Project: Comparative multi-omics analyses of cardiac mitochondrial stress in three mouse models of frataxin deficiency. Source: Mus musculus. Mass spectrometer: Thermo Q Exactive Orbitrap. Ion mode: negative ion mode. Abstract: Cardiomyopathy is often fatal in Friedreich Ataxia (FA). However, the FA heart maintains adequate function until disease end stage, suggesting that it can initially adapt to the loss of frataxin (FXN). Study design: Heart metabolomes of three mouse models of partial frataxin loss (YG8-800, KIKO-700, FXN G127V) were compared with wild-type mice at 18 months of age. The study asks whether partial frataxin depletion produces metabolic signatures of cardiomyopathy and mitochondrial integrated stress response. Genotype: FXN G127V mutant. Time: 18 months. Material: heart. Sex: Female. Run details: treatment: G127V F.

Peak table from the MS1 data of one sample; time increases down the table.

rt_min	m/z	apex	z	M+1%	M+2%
6.88	111.028	1.6e4	-	-	-
6.88	183.077	1.6e4	-	-	-
6.88	112.047	1.5e4	-	-	-
6.90	170.082	3.4e4	-	-	-
6.90	302.135	3.1e4	-	-	-
6.90	97.041	1.6e4	-	-	-
6.92	175.097	3.6e4	-	-	-
6.92	257.089	3.6e4	-	-	-
6.92	174.077	3.4e4	-	-	-
6.92	127.076	2.0e4	-	-	-
6.92	125.047	1.9e4	-	-	-
6.92	284.112	1.8e4	-	-	-
6.94	138.031	5.0e4	-	-	-
6.94	338.088	4.1e4	-	-	-
6.94	130.081	3.6e4	-	-	-
6.94	187.061	2.3e4	-	-	-
6.96	127.001	8.2e4	-	-	-
6.96	668.360	2.6e4	-	-	-
6.96	173.118	1.9e4	-	-	-
6.96	153.056	1.8e4	-	-	-
6.96	94.981	1.5e4	-	-	-
6.98	262.129	1.7e5	1	14	-
6.98	218.139	1.2e5	-	-	-
6.98	325.107	8.0e4	-	-	-
6.98	169.098	7.9e4	-	-	-
6.98	212.090	7.9e4	-	-	-
6.98	213.124	6.0e4	-	-	-
6.98	420.118	3.6e4	-	-	-
6.98	134.074	2.6e4	-	-	-
6.98	154.037	2.4e4	-	-	-
6.98	469.100	2.2e4	-	-	-
6.98	465.245	2.2e4	-	-	-
6.98	177.048	2.1e4	-	-	-
6.98	404.141	2.0e4	-	-	-
6.98	547.248	1.9e4	-	-	-
6.98	232.119	1.6e4	-	-	-
7.00	110.976	1.1e5	-	-	-
7.00	160.061	6.1e4	-	-	-
7.00	213.088	4.4e4	-	-	-
7.00	125.900	2.9e4	-	-	-
7.00	143.021	2.6e4	-	-	-
7.00	208.029	2.3e4	-	-	-
7.00	199.049	2.2e4	-	-	-
7.00	243.098	1.9e4	-	-	-
7.00	141.011	1.8e4	-	-	-
7.00	294.131	1.8e4	-	-	-
7.00	144.103	1.7e4	-	-	-
7.00	486.641	1.6e4	-	-	-
7.00	132.038	1.6e4	-	-	-
7.00	186.077	1.5e4	-	-	-
7.00	192.103	1.5e4	-	-	-
7.03	184.098	1.6e5	-	-	-
7.03	188.093	7.3e4	-	-	-
7.03	344.132	6.5e4	-	-	-
7.03	137.986	5.1e4	-	-	-
7.03	272.099	3.8e4	-	-	-
7.03	291.027	2.5e4	-	-	-
7.03	306.029	2.3e4	-	-	-
7.03	128.030	2.2e4	-	-	-
7.03	304.103	1.7e4	-	-	-
7.03	199.097	1.6e4	-	-	-
7.03	109.034	1.5e4	-	-	-
7.05	180.033	1.8e5	-	-	-
7.05	130.092	5.3e4	-	-	-
7.05	288.076	4.3e4	-	-	-
7.05	130.091	4.2e4	-	-	-
7.05	202.029	2.7e4	-	-	-
7.05	215.103	2.6e4	-	-	-
7.05	145.062	2.4e4	-	-	-
7.05	270.086	2.1e4	-	-	-
7.05	271.155	2.0e4	-	-	-
7.05	175.051	1.8e4	-	-	-
7.05	175.061	1.7e4	-	-	-
7.05	232.046	1.7e4	-	-	-
7.07	128.072	4.6e4	-	-	-
7.07	195.033	3.9e4	-	-	-
7.07	165.077	3.4e4	-	-	-
7.07	131.084	2.3e4	-	-	-
7.07	88.012	2.0e4	-	-	-
7.07	128.040	2.0e4	-	-	-
7.07	214.015	1.8e4	-	-	-
7.07	106.041	1.6e4	-	-	-
7.09	173.045	6.5e4	-	-	-
7.09	151.007	3.8e4	-	-	-
7.09	121.041	2.5e4	-	-	-
7.09	125.044	1.7e4	-	-	-
7.09	166.025	1.6e4	-	-	-
7.09	205.025	1.5e4	-	-	-
7.11	322.077	1.8e4	-	-	-
7.13	229.144	3.2e4	-	-	-
7.13	470.189	2.8e4	-	-	-
7.13	115.023	1.9e4	-	-	-
7.13	179.014	1.6e4	-	-	-
7.13	112.056	1.5e4	-	-	-
7.15	176.093	1.5e5	-	-	-
7.15	154.026	3.9e4	-	-	-
7.15	194.046	2.0e4	-	-	-
7.15	162.077	1.8e4	-	-	-
7.15	154.993	1.8e4	-	-	-
7.15	111.028	1.6e4	-	-	-
